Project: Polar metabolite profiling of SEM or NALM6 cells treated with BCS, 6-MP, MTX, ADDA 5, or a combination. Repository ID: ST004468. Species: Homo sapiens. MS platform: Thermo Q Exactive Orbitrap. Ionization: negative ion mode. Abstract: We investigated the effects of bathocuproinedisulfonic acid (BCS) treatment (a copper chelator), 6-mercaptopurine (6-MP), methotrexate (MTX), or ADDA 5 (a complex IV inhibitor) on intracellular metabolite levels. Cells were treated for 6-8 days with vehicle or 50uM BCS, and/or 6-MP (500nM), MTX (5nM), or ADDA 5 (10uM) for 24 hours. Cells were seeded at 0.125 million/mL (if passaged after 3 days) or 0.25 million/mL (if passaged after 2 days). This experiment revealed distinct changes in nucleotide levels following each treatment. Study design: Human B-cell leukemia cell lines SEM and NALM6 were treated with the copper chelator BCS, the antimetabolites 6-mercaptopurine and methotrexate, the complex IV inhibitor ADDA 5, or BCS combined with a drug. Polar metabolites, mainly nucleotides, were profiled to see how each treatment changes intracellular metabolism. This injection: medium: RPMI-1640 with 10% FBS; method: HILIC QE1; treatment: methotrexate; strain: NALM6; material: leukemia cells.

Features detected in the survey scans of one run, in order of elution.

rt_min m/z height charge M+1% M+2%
2.16 429.088 1.1e6 1 37 -
2.16 392.056 1.1e6 - - -
2.16 175.025 1.1e6 - - -
2.16 224.039 1.0e6 - - -
2.16 172.958 9.9e5 - - -
2.16 239.546 9.7e5 - - -
2.16 214.009 9.4e5 - - -
2.16 249.088 9.1e5 - - -
2.16 582.095 9.0e5 1 10 -
2.16 479.091 8.9e5 1 31 -
2.16 136.023 8.8e5 - - -
2.16 413.065 8.2e5 - - -
2.16 359.172 7.9e5 - - -
2.16 153.013 7.8e5 - - -
2.16 534.083 7.3e5 - - -
2.16 166.040 7.2e5 - - -
2.16 443.039 7.2e5 - - -
2.16 289.933 7.0e5 - - -
2.16 111.020 6.7e5 - - -
2.16 226.182 6.7e5 - - -
2.16 205.160 6.5e5 - - -
2.16 122.036 6.4e5 - - -
2.16 282.021 6.3e5 - - -
2.16 81.046 6.2e5 - - -
2.16 166.054 6.0e5 - - -
2.16 107.036 6.0e5 - - -
2.16 314.061 5.9e5 - - -
2.16 240.078 5.9e5 - - -
2.16 348.001 5.8e5 - - -
2.16 304.023 5.7e5 - - -
2.16 237.125 5.6e5 - - -
2.16 556.327 5.6e5 1 45 -
2.16 299.115 5.6e5 - - -
2.16 121.030 5.4e5 - - -
2.16 332.035 5.4e5 - - -
2.16 582.342 5.3e5 - - -
2.16 522.083 5.1e5 - - -
2.16 198.004 5.0e5 - - -
2.16 108.022 5.0e5 - - -
2.16 433.029 4.9e5 - - -
2.16 433.098 4.8e5 - - -
2.16 148.052 4.7e5 - - -
2.16 401.056 4.6e5 - - -
2.16 543.030 4.5e5 - - -
2.16 125.036 4.5e5 - - -
2.16 425.042 4.3e5 - - -
2.16 327.056 4.3e5 - - -
2.16 181.026 4.2e5 - - -
2.16 153.031 4.2e5 - - -
2.16 184.979 4.2e5 - - -
2.16 227.129 4.2e5 - - -
2.16 113.036 4.1e5 - - -
2.16 152.047 4.1e5 - - -
2.16 670.094 4.0e5 - - -
2.16 285.995 4.0e5 - - -
2.16 255.985 4.0e5 - - -
2.16 122.007 3.9e5 - - -
2.16 338.022 3.9e5 - - -
2.16 271.055 3.9e5 - - -
2.16 318.968 3.9e5 - - -
2.19 197.996 5.5e6 - - -
2.19 199.994 2.0e6 - - -
2.21 323.035 6.1e6 1 13 4
2.21 115.077 5.8e6 - - -
2.21 381.002 5.3e6 1 18 12
2.21 164.059 3.4e6 - - -
2.21 458.068 3.0e6 1 28 -
2.21 260.050 2.9e6 1 12 -
2.21 584.111 2.4e6 1 23 -
2.21 348.067 2.4e6 1 18 -
2.21 547.955 2.4e6 1 17 -
2.21 279.045 2.2e6 1 16 -
2.21 267.063 1.9e6 - - -
2.21 232.073 1.9e6 - - -
2.21 471.992 1.8e6 1 15 -
2.21 400.062 1.8e6 - - -
2.21 163.077 1.8e6 - - -
2.21 430.072 1.7e6 1 23 -
2.21 295.899 1.5e6 - - -
2.21 428.003 1.4e6 1 6 -
2.21 231.975 1.3e6 - - -
2.21 526.166 1.2e6 1 35 -
2.21 183.103 1.2e6 - - -
2.21 520.068 1.1e6 1 19 -
2.21 241.145 1.1e6 - - -
2.21 157.087 1.1e6 - - -
2.21 386.082 1.0e6 - - -
2.21 505.123 1.0e6 - - -
2.21 428.057 9.0e5 1 29 -
2.21 550.079 8.9e5 - - -
2.21 296.024 8.8e5 - - -
2.21 300.045 8.3e5 - - -
2.21 170.986 8.2e5 - - -
2.21 256.156 8.1e5 - - -
2.21 246.089 7.5e5 - - -
2.21 504.073 7.4e5 1 34 -
2.21 490.882 7.1e5 - - -
2.21 168.030 7.0e5 - - -
2.21 414.078 6.9e5 - - -
2.21 338.100 6.9e5 - - -
2.21 258.171 6.3e5 - - -
2.21 312.055 6.0e5 - - -
2.21 351.004 6.0e5 - - -
2.21 226.036 6.0e5 - - -
2.21 600.106 6.0e5 - - -
2.21 268.029 5.9e5 - - -
2.21 295.988 5.9e5 - - -
2.21 290.061 5.8e5 - - -
2.21 297.895 5.7e5 - - -
2.21 661.057 5.7e5 - - -
2.21 237.088 5.6e5 - - -
2.21 159.103 5.4e5 - - -
2.21 561.094 5.4e5 - - -
2.21 241.085 5.4e5 - - -
2.21 187.098 5.4e5 - - -
2.21 353.007 5.3e5 - - -
2.21 421.018 5.3e5 - - -
2.21 153.092 5.2e5 - - -
2.21 364.992 5.2e5 - - -
2.21 321.073 5.0e5 - - -
2.21 180.030 4.8e5 - - -
2.21 271.979 4.7e5 - - -
2.21 199.098 4.6e5 - - -
2.21 179.046 4.5e5 - - -
2.21 287.051 4.3e5 - - -
2.21 257.140 4.2e5 - - -
2.21 167.017 4.2e5 - - -
2.21 429.023 4.1e5 - - -
2.21 614.121 4.1e5 - - -
2.21 398.005 4.0e5 - - -
2.21 445.083 3.8e5 - - -
2.24 136.054 2.1e6 - - -
2.24 94.030 1.9e6 - - -
2.27 107.025 5.7e5 - - -
2.32 73.017 5.0e6 - - -
2.32 76.988 2.9e6 - - -
2.32 174.017 8.6e5 - - -
2.32 103.004 7.0e5 - - -
2.35 274.003 1.4e6 - - -
2.37 277.029 7.3e6 1 12 6
2.37 133.041 6.0e6 - - -
2.37 150.043 5.4e6 - - -
2.37 279.992 5.0e6 1 13 1
2.37 122.025 4.5e6 - - -
2.37 136.054 4.1e6 - - -
2.37 109.041 4.0e6 - - -
2.37 278.013 3.8e6 - - -
2.37 381.002 3.2e6 1 22 11
2.37 253.047 3.1e6 - - -
2.37 497.094 3.0e6 1 23 -
2.37 134.049 2.8e6 - - -
2.37 560.993 2.8e6 1 20 8
2.37 561.148 2.4e6 1 32 11
2.37 422.997 2.4e6 - - -
2.37 112.040 2.3e6 - - -
2.37 259.034 2.3e6 1 17 -
2.37 129.056 2.2e6 - - -
2.37 255.233 2.2e6 - - -
2.37 491.106 1.9e6 1 34 -
2.37 324.019 1.8e6 - - -
2.37 413.954 1.8e6 - - -
2.37 123.020 1.6e6 - - -
2.37 471.992 1.5e6 - - -
2.37 123.056 1.5e6 - - -
2.37 229.023 1.3e6 1 6 -
2.37 424.992 1.2e6 - - -
2.37 260.050 1.0e6 - - -
2.37 428.002 9.8e5 - - -
2.37 290.061 9.1e5 - - -
2.37 86.025 8.5e5 - - -
2.37 322.003 8.2e5 - - -
2.37 373.992 7.9e5 - - -
2.37 242.177 7.6e5 - - -
2.37 221.999 7.4e5 - - -
2.37 395.969 7.2e5 - - -
2.37 263.068 6.7e5 - - -
2.37 534.047 6.6e5 1 14 -
2.37 552.094 6.2e5 - - -
2.37 350.976 6.0e5 - - -
2.37 312.996 6.0e5 - - -
2.37 247.073 5.6e5 - - -
2.37 326.976 5.4e5 - - -
2.37 212.002 5.2e5 - - -
2.37 267.099 4.9e5 - - -
2.37 602.121 4.8e5 1 32 -
2.37 513.068 4.7e5 - - -
2.37 339.084 4.6e5 - - -
2.37 385.035 4.4e5 - - -
2.37 232.024 4.3e5 - - -
2.37 96.009 4.1e5 - - -
2.46 272.050 4.3e6 - - -
2.46 106.041 1.8e6 - - -
2.46 168.013 1.8e6 - - -
2.46 177.031 1.7e6 - - -
2.46 135.061 1.4e6 - - -
2.46 140.035 1.0e6 - - -
2.46 407.002 1.0e6 - - -
2.46 111.056 1.0e6 - - -
2.46 522.083 8.5e5 - - -
2.46 137.060 7.7e5 - - -
2.46 135.066 6.5e5 - - -
2.46 353.100 6.4e5 - - -
2.46 279.017 5.6e5 - - -
2.46 135.015 5.2e5 - - -
2.46 81.046 4.4e5 - - -
2.46 135.045 3.9e5 - - -
2.51 272.051 6.0e6 1 11 4
2.51 73.017 3.6e6 - - -
2.51 236.003 3.2e6 - - -
2.51 277.029 3.0e6 - - -
2.51 278.013 3.0e6 - - -
2.51 76.988 2.4e6 - - -
2.51 591.159 2.3e6 1 25 7
2.51 620.041 2.0e6 1 28 -
2.51 151.010 1.7e6 - - -
2.51 516.985 1.4e6 - - -
2.51 290.061 1.0e6 1 25 -
2.51 260.050 8.6e5 - - -
2.51 103.004 8.2e5 - - -
2.51 174.017 7.7e5 - - -
2.51 552.094 6.5e5 - - -
2.51 662.982 6.2e5 1 28 -
2.51 517.976 5.4e5 - - -
2.51 259.055 4.5e5 - - -
2.54 137.024 4.6e5 - - -
2.56 381.961 6.2e5 - - -
2.56 292.987 5.8e5 - - -
2.56 291.994 5.4e5 - - -
2.56 380.975 5.4e5 - - -
2.56 275.068 4.6e5 - - -
2.62 147.057 3.9e6 - - -
2.62 164.059 1.4e6 - - -
2.64 545.045 6.7e6 1 24 8
2.64 426.955 6.1e6 1 15 -
2.64 310.003 6.1e6 1 14 1
2.64 123.999 6.1e6 - - -
2.64 410.961 5.6e6 1 21 8
2.64 163.051 5.6e6 - - -
2.64 137.036 5.2e6 - - -
2.64 193.008 5.2e6 - - -
2.64 171.999 4.0e6 - - -
2.64 490.882 4.0e6 1 19 20
2.64 209.057 3.8e6 - - -
2.64 306.986 3.7e6 - - -
2.64 407.002 3.4e6 1 21 -
2.64 306.020 3.4e6 - - -
2.64 352.991 3.0e6 1 17 14
2.64 245.972 3.0e6 - - -
2.64 226.018 2.9e6 1 14 -
2.64 265.029 2.8e6 - - -
2.64 255.233 2.7e6 1 17 -
2.64 164.989 2.7e6 - - -
2.64 309.019 2.7e6 - - -
2.64 392.987 2.4e6 1 16 -
2.64 266.013 2.3e6 - - -
2.64 468.019 2.3e6 - - -
2.64 380.056 2.3e6 - - -
2.64 222.982 2.2e6 - - -
2.64 522.083 2.2e6 1 21 -
2.64 449.013 2.2e6 1 21 -
2.64 179.046 2.1e6 - - -
2.64 379.007 1.9e6 - - -
2.64 229.959 1.8e6 - - -
2.64 295.040 1.8e6 - - -
2.64 259.985 1.8e6 - - -
2.64 284.024 1.7e6 - - -
2.64 605.971 1.6e6 1 19 -
2.64 293.176 1.6e6 - - -
2.64 136.040 1.6e6 - - -
2.64 422.997 1.5e6 - - -
2.64 261.937 1.5e6 - - -
2.64 257.982 1.5e6 - - -
2.64 692.992 1.4e6 1 39 -
2.64 151.981 1.4e6 - - -
2.64 461.909 1.4e6 - - -
2.64 150.002 1.4e6 - - -
2.64 353.100 1.4e6 - - -
2.64 338.100 1.3e6 - - -
2.64 235.073 1.3e6 - - -
2.64 250.018 1.3e6 - - -
2.64 165.031 1.3e6 - - -
2.64 378.041 1.3e6 - - -
2.64 416.096 1.2e6 - - -
2.64 350.046 1.1e6 - - -
2.64 398.969 1.0e6 - - -
2.64 366.067 1.0e6 - - -
2.64 242.177 1.0e6 - - -
2.64 444.978 9.4e5 - - -
2.64 548.063 9.4e5 1 36 -
2.64 350.009 8.9e5 - - -
2.64 253.047 8.5e5 - - -
2.64 197.977 8.5e5 - - -
2.64 577.090 8.5e5 1 37 -
2.64 236.068 8.3e5 - - -
2.64 263.068 8.2e5 - - -
2.64 98.025 7.9e5 - - -
2.64 219.041 7.8e5 - - -
2.64 364.991 7.7e5 - - -
2.64 533.993 7.7e5 - - -
2.64 302.061 7.6e5 - - -
2.64 293.078 7.3e5 - - -
2.64 323.089 7.2e5 - - -
2.64 415.007 6.9e5 - - -
2.64 232.988 6.7e5 - - -
2.64 125.036 6.7e5 - - -
2.64 235.018 6.7e5 - - -
2.64 200.998 6.6e5 - - -
2.64 153.031 6.6e5 - - -
2.64 233.972 6.6e5 - - -
2.64 122.036 6.6e5 - - -
2.64 225.052 6.5e5 - - -
2.64 248.974 6.4e5 - - -
2.64 128.009 6.4e5 - - -
2.64 392.009 6.0e5 - - -
2.64 139.023 5.9e5 - - -
2.64 283.010 5.9e5 - - -
2.64 226.036 5.8e5 - - -
2.64 410.064 5.7e5 - - -
2.64 403.964 5.6e5 - - -
2.64 350.976 5.5e5 - - -
2.64 476.077 5.5e5 - - -
2.64 238.018 5.5e5 - - -
2.64 229.977 5.3e5 - - -
2.64 384.964 5.3e5 - - -
2.64 316.040 5.2e5 - - -
2.64 223.036 5.0e5 - - -
2.64 244.047 4.8e5 - - -
2.64 112.004 4.7e5 - - -
2.64 265.084 4.5e5 - - -
2.64 358.022 4.5e5 - - -
2.64 461.042 4.5e5 - - -
2.64 143.071 4.4e5 - - -
2.64 237.125 4.3e5 - - -
2.64 409.976 4.3e5 - - -
2.64 259.019 4.3e5 - - -
2.64 271.003 4.2e5 - - -
2.64 392.056 4.2e5 - - -
2.64 468.035 4.1e5 - - -
2.64 396.051 4.1e5 - - -
2.64 233.057 4.0e5 - - -
2.64 636.036 4.0e5 - - -
2.64 261.967 4.0e5 - - -
2.64 254.013 4.0e5 - - -
2.64 489.090 3.9e5 - - -
2.64 114.020 3.9e5 - - -
2.64 245.057 3.9e5 - - -
2.64 225.034 3.9e5 - - -
2.64 657.062 3.9e5 - - -
2.64 319.970 3.8e5 - - -
2.64 139.015 3.8e5 - - -
2.72 197.976 5.1e5 - - -
2.75 121.030 5.0e6 - - -
2.75 181.062 3.7e6 1 9 -
2.75 209.057 2.6e6 - - -
2.75 91.022 2.2e6 - - -
2.75 255.233 2.1e6 - - -
2.75 135.030 2.1e6 - - -
2.75 193.062 1.8e6 - - -
2.75 322.981 1.7e6 - - -
2.75 212.057 1.4e6 - - -
2.75 185.003 1.3e6 - - -
2.75 820.572 1.3e6 - - -
2.75 175.025 1.2e6 - - -
2.75 134.047 1.1e6 - - -
2.75 190.054 1.1e6 - - -
2.75 266.013 1.1e6 - - -
2.75 283.265 1.0e6 - - -
2.75 183.995 8.7e5 - - -
2.75 183.984 8.6e5 - - -
2.75 126.012 8.5e5 - - -
2.75 172.958 7.8e5 - - -
2.75 192.013 7.7e5 - - -
2.75 182.046 7.2e5 - - -
2.75 394.072 7.0e5 - - -
2.75 195.041 6.9e5 - - -
2.75 152.035 6.7e5 - - -
2.75 126.020 6.4e5 - - -
2.75 122.044 6.3e5 - - -
2.75 368.965 6.2e5 - - -
2.75 107.062 6.0e5 - - -
2.75 210.023 5.6e5 - - -
2.75 767.545 4.9e5 - - -
2.75 191.047 4.7e5 - - -
2.75 204.078 4.7e5 - - -
2.75 445.926 4.4e5 - - -
2.75 226.036 4.3e5 - - -
2.75 113.025 4.3e5 - - -
2.75 213.024 4.2e5 - - -
2.75 215.956 4.1e5 - - -
2.75 154.948 3.9e5 - - -
2.78 128.035 3.2e6 - - -
2.78 80.965 2.5e6 - - -
2.80 275.980 1.7e6 - - -
2.80 83.014 1.6e6 - - -
2.80 144.030 1.3e6 - - -
2.80 177.997 9.1e5 - - -
2.80 211.073 8.6e5 - - -
2.80 766.541 8.1e5 - - -
2.80 197.977 7.8e5 - - -
2.80 354.030 7.5e5 - - -
